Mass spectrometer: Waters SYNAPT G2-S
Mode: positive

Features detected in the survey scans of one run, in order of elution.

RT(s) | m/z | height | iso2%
110 | 367.831 | 2.6e2 | -
110 | 385.843 | 2.4e2 | -
110 | 157.897 | 1.4e2 | -
115 | 103.055 | 1.5e3 | -
115 | 166.086 | 1.3e3 | -
115 | 156.005 | 3.8e2 | -
115 | 189.944 | 2.9e2 | -
115 | 155.986 | 2.1e2 | -
115 | 149.954 | 1.8e2 | -
118 | 169.019 | 7.1e2 | -
118 | 253.990 | 6.2e2 | -
118 | 251.124 | 5.8e2 | -
118 | 223.979 | 3.4e2 | -
118 | 252.901 | 3.1e2 | -
118 | 270.916 | 3.0e2 | -
118 | 115.979 | 2.7e2 | -
118 | 125.973 | 2.1e2 | -
118 | 402.806 | 1.6e2 | -
122 | 170.060 | 1.5e3 | -
122 | 201.074 | 1.1e3 | -
122 | 132.081 | 9.5e2 | -
122 | 241.883 | 4.8e2 | -
122 | 119.089 | 3.6e2 | -
122 | 193.131 | 2.8e2 | -
122 | 100.076 | 1.4e2 | -
127 | 213.110 | 1.4e3 | -
127 | 130.066 | 7.5e2 | -
127 | 371.227 | 7.0e2 | -
127 | 136.076 | 4.7e2 | -
127 | 199.182 | 3.9e2 | -
127 | 282.222 | 2.4e2 | -
130 | 132.102 | 1.2e3 | -
130 | 125.986 | 8.6e2 | -
130 | 201.110 | 3.0e2 | -
130 | 285.880 | 2.8e2 | -
130 | 280.097 | 2.1e2 | -
135 | 209.929 | 1.1e3 | -
135 | 133.085 | 1.0e3 | -
135 | 171.100 | 7.3e2 | -
135 | 177.112 | 5.2e2 | -
135 | 231.121 | 3.6e2 | -
135 | 253.104 | 2.8e2 | -
135 | 310.939 | 2.5e2 | -
135 | 141.072 | 2.0e2 | -
138 | 184.885 | 1.2e3 | -
138 | 195.099 | 5.7e2 | -
138 | 301.074 | 3.8e2 | -
138 | 291.863 | 3.5e2 | -
138 | 196.917 | 3.4e2 | -
138 | 197.909 | 3.0e2 | -
138 | 174.128 | 2.9e2 | -
138 | 189.935 | 2.5e2 | -
138 | 220.933 | 2.5e2 | -
143 | 782.284 | 9.1e2 | -
143 | 771.790 | 5.6e2 | -
143 | 784.395 | 5.5e2 | -
143 | 650.827 | 4.0e2 | -
143 | 211.093 | 3.9e2 | -
143 | 301.078 | 3.5e2 | -
143 | 140.994 | 3.0e2 | -
147 | 432.280 | 1.4e3 | -
147 | 199.094 | 3.4e2 | -
147 | 325.160 | 1.9e2 | -
150 | 267.121 | 1.0e3 | -
150 | 755.626 | 8.5e2 | -
150 | 289.162 | 6.2e2 | -
150 | 207.098 | 6.0e2 | -
150 | 781.196 | 4.7e2 | -
150 | 780.583 | 4.5e2 | -
150 | 207.986 | 3.2e2 | -
150 | 221.079 | 3.0e2 | -
150 | 215.890 | 2.9e2 | -
150 | 780.599 | 2.9e2 | -
150 | 253.142 | 2.5e2 | -
150 | 243.896 | 2.3e2 | -
155 | 123.081 | 6.2e2 | -
155 | 428.189 | 5.1e2 | -
155 | 335.994 | 4.8e2 | -
155 | 166.959 | 4.0e2 | -
155 | 168.917 | 3.9e2 | -
155 | 234.942 | 2.7e2 | -
155 | 292.854 | 1.5e2 | -
158 | 302.917 | 1.2e3 | -
158 | 170.097 | 1.0e3 | -
158 | 357.897 | 9.8e2 | -
158 | 359.893 | 7.3e2 | -
158 | 304.914 | 5.8e2 | -
158 | 333.188 | 5.0e2 | -
158 | 144.992 | 4.0e2 | -
158 | 175.075 | 2.5e2 | -
158 | 258.886 | 2.4e2 | -
158 | 273.131 | 2.3e2 | -
158 | 182.923 | 2.2e2 | -
163 | 210.111 | 6.0e2 | -
163 | 207.101 | 5.9e2 | -
163 | 213.889 | 4.2e2 | -
163 | 310.936 | 3.8e2 | -
163 | 314.994 | 3.4e2 | -
163 | 782.787 | 3.2e2 | -
163 | 236.166 | 1.5e2 | -
163 | 347.854 | 1.5e2 | -
166 | 653.990 | 1.6e3 | -
166 | 211.144 | 1.5e3 | -
166 | 784.192 | 1.1e3 | -
166 | 273.091 | 5.5e2 | -
166 | 357.839 | 3.1e2 | -
166 | 783.990 | 3.0e2 | -
166 | 185.888 | 2.9e2 | -
166 | 255.880 | 2.8e2 | -
166 | 159.961 | 2.8e2 | -
166 | 296.905 | 1.8e2 | -
166 | 172.864 | 1.4e2 | -
171 | 156.890 | 8.0e2 | -
171 | 209.115 | 5.3e2 | -
171 | 277.141 | 5.2e2 | -
171 | 271.152 | 5.0e2 | -
171 | 219.930 | 4.7e2 | -
171 | 249.111 | 4.1e2 | -
171 | 251.171 | 2.7e2 | -
171 | 377.213 | 2.4e2 | -
171 | 411.756 | 2.1e2 | -
171 | 138.971 | 2.0e2 | -
175 | 296.152 | 8.5e2 | -
175 | 196.095 | 8.2e2 | -
175 | 214.917 | 5.3e2 | -
175 | 303.178 | 4.0e2 | -
175 | 291.858 | 3.9e2 | -
175 | 771.282 | 3.0e2 | -
175 | 158.118 | 2.8e2 | -
175 | 145.932 | 2.0e2 | -
175 | 165.922 | 1.5e2 | -
178 | 191.930 | 4.0e2 | -
178 | 293.137 | 3.3e2 | -
178 | 193.948 | 2.9e2 | -
178 | 230.891 | 2.5e2 | -
178 | 239.957 | 2.2e2 | -
178 | 273.857 | 2.0e2 | -
183 | 755.371 | 5.5e2 | -
183 | 188.938 | 5.4e2 | -
183 | 265.141 | 5.1e2 | -
183 | 307.151 | 4.7e2 | -
183 | 103.956 | 4.7e2 | -
183 | 252.897 | 3.2e2 | -
183 | 265.102 | 2.0e2 | -
183 | 348.884 | 1.8e2 | -
186 | 201.112 | 7.1e2 | -
186 | 295.151 | 5.8e2 | -
186 | 237.937 | 5.5e2 | -
186 | 197.908 | 3.8e2 | -
186 | 100.510 | 3.5e2 | -
186 | 782.774 | 2.9e2 | -
186 | 127.977 | 2.6e2 | -
186 | 105.963 | 2.3e2 | -
191 | 266.917 | 4.3e2 | -
191 | 279.861 | 4.0e2 | -
191 | 217.860 | 3.5e2 | -
191 | 206.948 | 3.5e2 | -
191 | 273.890 | 3.5e2 | -
191 | 125.972 | 3.0e2 | -
191 | 263.125 | 2.8e2 | -
195 | 347.203 | 3.7e2 | -
195 | 185.116 | 2.8e2 | -
195 | 385.836 | 2.3e2 | -
195 | 230.888 | 2.2e2 | -
195 | 167.106 | 2.0e2 | -
195 | 182.933 | 1.6e2 | -
195 | 429.237 | 1.4e2 | -
199 | 220.082 | 1.5e3 | -
199 | 780.792 | 9.8e2 | -
199 | 193.918 | 5.9e2 | -
199 | 243.118 | 5.2e2 | -
199 | 310.938 | 4.1e2 | -
199 | 185.927 | 4.1e2 | -
199 | 375.851 | 2.6e2 | -
199 | 267.156 | 2.0e2 | -
199 | 172.863 | 1.6e2 | -
199 | 115.979 | 1.6e2 | -
199 | 156.965 | 1.5e2 | -
199 | 772.292 | 1.3e2 | -
203 | 189.089 | 7.9e2 | -
203 | 209.944 | 5.2e2 | -
203 | 140.961 | 2.9e2 | -
203 | 241.880 | 2.7e2 | -
203 | 168.926 | 2.6e2 | -
203 | 248.903 | 2.4e2 | -
203 | 124.976 | 1.3e2 | -
206 | 135.044 | 5.5e2 | -
206 | 138.964 | 4.8e2 | -
206 | 291.157 | 3.1e2 | -
206 | 220.934 | 2.7e2 | -
206 | 101.957 | 2.3e2 | -
206 | 647.681 | 1.9e2 | -
206 | 782.267 | 1.7e2 | -
206 | 335.864 | 1.6e2 | -
206 | 273.860 | 1.5e2 | -
206 | 121.958 | 1.4e2 | -
211 | 309.937 | 1.6e3 | -
211 | 286.921 | 1.3e3 | -
211 | 197.916 | 8.2e2 | -
211 | 221.060 | 7.3e2 | -
211 | 188.071 | 6.2e2 | -
211 | 130.066 | 6.0e2 | -
211 | 118.065 | 3.4e2 | -
211 | 145.930 | 3.3e2 | -
211 | 192.920 | 3.3e2 | -
211 | 146.060 | 3.0e2 | -
211 | 296.905 | 2.9e2 | -
211 | 193.930 | 2.1e2 | -
211 | 247.132 | 2.1e2 | -
211 | 116.951 | 1.9e2 | -
214 | 142.967 | 1.3e3 | -
214 | 138.990 | 8.0e2 | -
214 | 131.951 | 7.7e2 | -
214 | 263.906 | 3.3e2 | -
214 | 174.055 | 2.7e2 | -
214 | 124.087 | 2.5e2 | -
214 | 107.960 | 1.7e2 | -
219 | 155.053 | 1.2e3 | -
219 | 108.961 | 2.8e2 | -
219 | 301.078 | 2.7e2 | -
219 | 185.883 | 2.4e2 | -
219 | 125.965 | 2.3e2 | -
219 | 459.568 | 1.8e2 | -
219 | 240.885 | 1.6e2 | -
223 | 192.933 | 7.4e2 | -
223 | 185.929 | 4.0e2 | -
223 | 221.116 | 3.9e2 | -
223 | 399.800 | 1.9e2 | -
227 | 213.922 | 7.0e2 | -
227 | 301.074 | 3.9e2 | -
227 | 270.914 | 3.7e2 | -
227 | 119.091 | 2.7e2 | -
227 | 288.864 | 2.1e2 | -
227 | 116.963 | 1.7e2 | -
227 | 190.953 | 1.5e2 | -
231 | 213.160 | 8.9e2 | -
231 | 270.908 | 7.9e2 | -
231 | 140.995 | 4.5e2 | -
231 | 252.899 | 2.4e2 | -
231 | 194.927 | 2.1e2 | -
231 | 714.710 | 1.3e2 | -
234 | 133.912 | 3.9e2 | -
234 | 402.808 | 2.4e2 | -
234 | 178.122 | 2.2e2 | -
234 | 231.960 | 2.1e2 | -
234 | 411.761 | 1.7e2 | -
234 | 317.194 | 1.7e2 | -
234 | 207.986 | 1.6e2 | -
239 | 257.135 | 9.1e2 | -
239 | 201.956 | 2.6e2 | -
239 | 311.934 | 2.3e2 | -
239 | 837.720 | 2.2e2 | -
239 | 218.869 | 2.1e2 | -
239 | 112.977 | 1.7e2 | -
239 | 307.945 | 1.5e2 | -
239 | 145.107 | 1.2e2 | -
242 | 255.060 | 8.9e2 | -
242 | 288.918 | 3.1e2 | -
242 | 192.929 | 3.0e2 | -
242 | 273.856 | 2.6e2 | -
242 | 183.931 | 1.9e2 | -
242 | 269.136 | 1.8e2 | -
242 | 158.004 | 1.7e2 | -
242 | 303.880 | 1.7e2 | -
242 | 201.864 | 1.5e2 | -
247 | 182.058 | 3.3e2 | -
247 | 279.156 | 3.3e2 | -
247 | 128.971 | 3.0e2 | -
247 | 317.851 | 1.8e2 | -
247 | 115.979 | 1.8e2 | -
247 | 122.969 | 1.8e2 | -
251 | 291.861 | 6.9e2 | -
251 | 140.992 | 3.8e2 | -
251 | 159.956 | 3.4e2 | -
251 | 185.927 | 3.3e2 | -
251 | 255.879 | 3.1e2 | -
251 | 216.940 | 2.0e2 | -
251 | 138.981 | 1.8e2 | -
251 | 292.855 | 1.4e2 | -
255 | 414.268 | 4.9e2 | -
255 | 309.164 | 3.9e2 | -
255 | 225.911 | 3.4e2 | -
255 | 213.891 | 3.3e2 | -
255 | 149.927 | 3.1e2 | -
255 | 168.923 | 2.2e2 | -
255 | 145.955 | 1.9e2 | -
259 | 182.062 | 8.8e2 | -
259 | 309.168 | 5.8e2 | -
259 | 265.141 | 3.4e2 | -
259 | 269.919 | 2.8e2 | -
259 | 127.979 | 2.4e2 | -
259 | 223.131 | 2.3e2 | -
259 | 647.503 | 2.3e2 | -
259 | 142.985 | 1.9e2 | -
259 | 280.097 | 1.9e2 | -
262 | 313.163 | 1.3e3 | -
262 | 170.097 | 1.1e3 | -
262 | 256.122 | 9.0e2 | -
262 | 277.102 | 5.8e2 | -
262 | 755.114 | 4.5e2 | -
262 | 193.131 | 4.3e2 | -
262 | 216.130 | 3.6e2 | -
262 | 331.884 | 3.6e2 | -
262 | 195.099 | 2.6e2 | -
262 | 375.855 | 2.4e2 | -
262 | 257.130 | 2.1e2 | -
262 | 647.669 | 2.0e2 | -
262 | 133.975 | 1.9e2 | -
262 | 172.862 | 1.6e2 | -
267 | 242.023 | 1.6e3 | -
267 | 171.100 | 7.8e2 | -
267 | 648.006 | 4.3e2 | -
267 | 459.235 | 3.7e2 | -
267 | 143.981 | 3.4e2 | -
267 | 217.887 | 1.5e2 | -
270 | 117.935 | 1.4e3 | -
270 | 156.042 | 6.0e2 | -
270 | 381.079 | 4.8e2 | -
270 | 242.891 | 4.6e2 | -
270 | 241.884 | 4.6e2 | -
270 | 219.898 | 3.1e2 | -
270 | 307.152 | 3.1e2 | -
270 | 288.923 | 2.9e2 | -
270 | 212.881 | 2.7e2 | -
270 | 647.839 | 2.4e2 | -
270 | 210.113 | 2.2e2 | -
270 | 328.876 | 1.8e2 | -
270 | 288.859 | 1.5e2 | -
275 | 215.126 | 9.7e2 | -
275 | 156.890 | 9.2e2 | -
275 | 246.894 | 6.9e2 | -
275 | 251.900 | 5.3e2 | -
275 | 137.964 | 4.0e2 | -
275 | 182.962 | 3.5e2 | -
275 | 165.922 | 3.1e2 | -
275 | 220.933 | 2.7e2 | -
275 | 130.008 | 2.5e2 | -
279 | 247.893 | 6.0e2 | -
279 | 210.929 | 3.4e2 | -
279 | 255.878 | 2.8e2 | -
279 | 308.868 | 2.6e2 | -
279 | 245.115 | 2.3e2 | -
279 | 138.983 | 2.2e2 | -
279 | 108.963 | 1.7e2 | -
279 | 271.152 | 1.6e2 | -
283 | 209.940 | 7.4e2 | -
283 | 266.915 | 6.1e2 | -
283 | 247.130 | 5.4e2 | -
283 | 414.271 | 5.3e2 | -
283 | 187.127 | 5.0e2 | -
283 | 220.928 | 2.9e2 | -
283 | 149.024 | 2.6e2 | -
283 | 199.943 | 2.2e2 | -
283 | 386.840 | 1.5e2 | -
287 | 357.841 | 4.9e2 | -
287 | 177.901 | 4.2e2 | -
287 | 201.956 | 3.2e2 | -
287 | 219.928 | 3.1e2 | -
287 | 291.159 | 2.8e2 | -
287 | 771.798 | 2.7e2 | -
287 | 296.903 | 2.2e2 | -
287 | 229.861 | 1.6e2 | -
290 | 181.933 | 1.4e3 | -
290 | 227.884 | 8.8e2 | -
290 | 101.940 | 5.3e2 | -
290 | 255.158 | 3.8e2 | -
290 | 192.920 | 3.4e2 | -
290 | 152.922 | 2.8e2 | -
290 | 339.834 | 1.9e2 | -
290 | 121.958 | 1.7e2 | -
290 | 445.803 | 1.6e2 | -
295 | 179.917 | 7.3e2 | -
295 | 279.864 | 5.3e2 | -
295 | 215.889 | 4.2e2 | -
295 | 161.097 | 3.9e2 | -
295 | 234.862 | 3.9e2 | -
295 | 258.887 | 3.5e2 | -
295 | 225.110 | 2.6e2 | -
295 | 226.952 | 2.2e2 | -
295 | 207.984 | 2.0e2 | -
295 | 145.105 | 1.9e2 | -
295 | 408.855 | 1.5e2 | -
298 | 191.932 | 8.2e2 | -
298 | 188.937 | 8.0e2 | -
298 | 149.907 | 7.7e2 | -
298 | 138.987 | 5.9e2 | -
298 | 192.930 | 4.8e2 | -
298 | 275.889 | 4.3e2 | -
298 | 239.956 | 2.6e2 | -
298 | 135.044 | 2.0e2 | -
298 | 183.930 | 1.8e2 | -
303 | 307.861 | 6.0e2 | -
303 | 335.183 | 5.4e2 | -
303 | 116.975 | 4.7e2 | -
303 | 179.990 | 4.1e2 | -
303 | 282.221 | 3.9e2 | -
303 | 273.888 | 3.3e2 | -
303 | 215.123 | 3.0e2 | -
303 | 267.134 | 2.0e2 | -
303 | 226.159 | 1.9e2 | -
